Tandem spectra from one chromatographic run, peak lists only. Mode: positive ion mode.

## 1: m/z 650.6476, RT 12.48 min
634.648 9
556.587 9
537.580 12
536.582 35
517.509 9
369.400 9
310.317 8
291.156 8
282.278 21
268.292 8
265.269 23
264.268 100
252.269 16
230.992 10
162.115 8
139.090 8
117.068 11
116.075 10

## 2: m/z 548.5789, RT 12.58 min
548.577 100
546.570 17
545.485 20
534.554 22
532.530 20
531.535 16
510.555 22
492.548 75
489.529 16
464.518 16
431.138 18
308.289 17
284.287 16
282.311 37
270.312 26
249.142 17
209.115 17
109.104 16

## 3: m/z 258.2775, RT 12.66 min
204.953 4
204.105 4
200.116 3
193.003 3
189.077 8
188.067 17
186.056 7
184.108 3
176.065 12
175.061 100
161.071 4
158.058 4
147.068 13
146.060 5
142.065 3
130.065 8
121.087 4
106.065 3

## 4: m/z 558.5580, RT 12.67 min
558.559 100
556.572 15
555.620 9
520.406 10
369.242 9
295.147 9
294.274 9
293.170 10
289.150 9
282.314 8
278.136 10
256.265 9
243.204 9
238.140 9
222.114 10
221.229 10
139.144 10
118.088 11

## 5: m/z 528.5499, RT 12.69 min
528.549 100
526.582 25
526.456 15
525.579 71
525.290 13
508.578 16
485.420 12
287.140 13
283.315 18
272.214 12
269.310 14
254.291 15
251.155 12
248.089 15
187.155 14
163.147 13
132.104 27
109.067 14

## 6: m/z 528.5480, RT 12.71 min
528.550 87
526.576 38
526.450 11
525.577 100
524.601 14
508.579 13
347.196 11
301.147 13
283.320 13
269.297 11
267.303 14
256.293 19
255.284 15
238.262 13
231.142 12
225.107 13
133.082 11
132.105 12

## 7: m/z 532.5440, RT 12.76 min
532.543 100
529.549 26
487.333 13
458.445 15
422.199 12
363.216 12
284.291 23
282.315 16
279.154 14
266.280 14
261.176 14
201.072 14
168.111 14
163.141 15
157.833 14
133.087 14
123.117 16
95.085 12

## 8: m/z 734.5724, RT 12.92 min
734.575 12
732.814 7
732.674 7
731.652 7
648.487 6
559.527 7
510.556 7
355.027 7
284.847 8
220.108 6
212.060 6
191.177 6
186.079 7
185.074 16
184.072 100
130.088 9
125.000 6
118.094 7

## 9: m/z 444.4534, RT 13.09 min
444.454 100
425.239 9
399.221 11
376.096 14
359.193 11
310.050 9
295.301 10
274.185 8
263.165 10
256.125 10
231.121 10
205.044 10
183.065 8
167.080 11
135.092 9
125.081 9
97.103 8
95.048 11

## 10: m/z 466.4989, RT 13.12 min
466.498 100
451.494 11
450.498 17
449.163 9
350.390 13
251.054 10
243.284 10
242.246 19
237.120 12
212.089 12
179.058 11
177.122 10
177.008 9
157.020 9
152.151 12
124.086 11
119.086 10
109.104 11

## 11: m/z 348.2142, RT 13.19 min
276.108 6
248.150 12
232.118 5
231.128 13
230.140 100
227.105 7
223.153 5
208.125 6
206.142 18
189.107 11
174.098 6
167.098 8
165.109 7
149.089 13
148.087 28
128.993 6
124.088 6
97.076 7

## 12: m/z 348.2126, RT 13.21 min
306.149 5
294.182 6
249.150 7
248.150 11
232.136 7
231.143 14
230.139 100
218.121 6
208.123 6
207.120 11
206.137 12
178.973 5
175.030 5
165.111 5
149.088 5
148.088 32
140.044 7
120.057 5

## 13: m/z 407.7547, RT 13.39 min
369.204 23
356.196 50
355.188 100
354.896 23
343.196 37
339.221 45
337.185 39
335.166 27
331.215 73
323.225 27
314.208 38
313.202 98
311.182 27
295.194 52
264.262 33
214.914 33
184.074 60
163.013 24

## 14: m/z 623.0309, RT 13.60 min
623.024 100
619.981 40
558.013 32
540.103 32
494.007 46
476.136 31
475.997 34
473.022 32
455.199 44
415.969 34
411.351 34
390.445 35
335.867 36
331.944 31
328.966 32
311.165 41
282.142 33
160.985 37

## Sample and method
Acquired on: maXis
Run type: blank
Title: WinCF pH Experiment Dec 2015
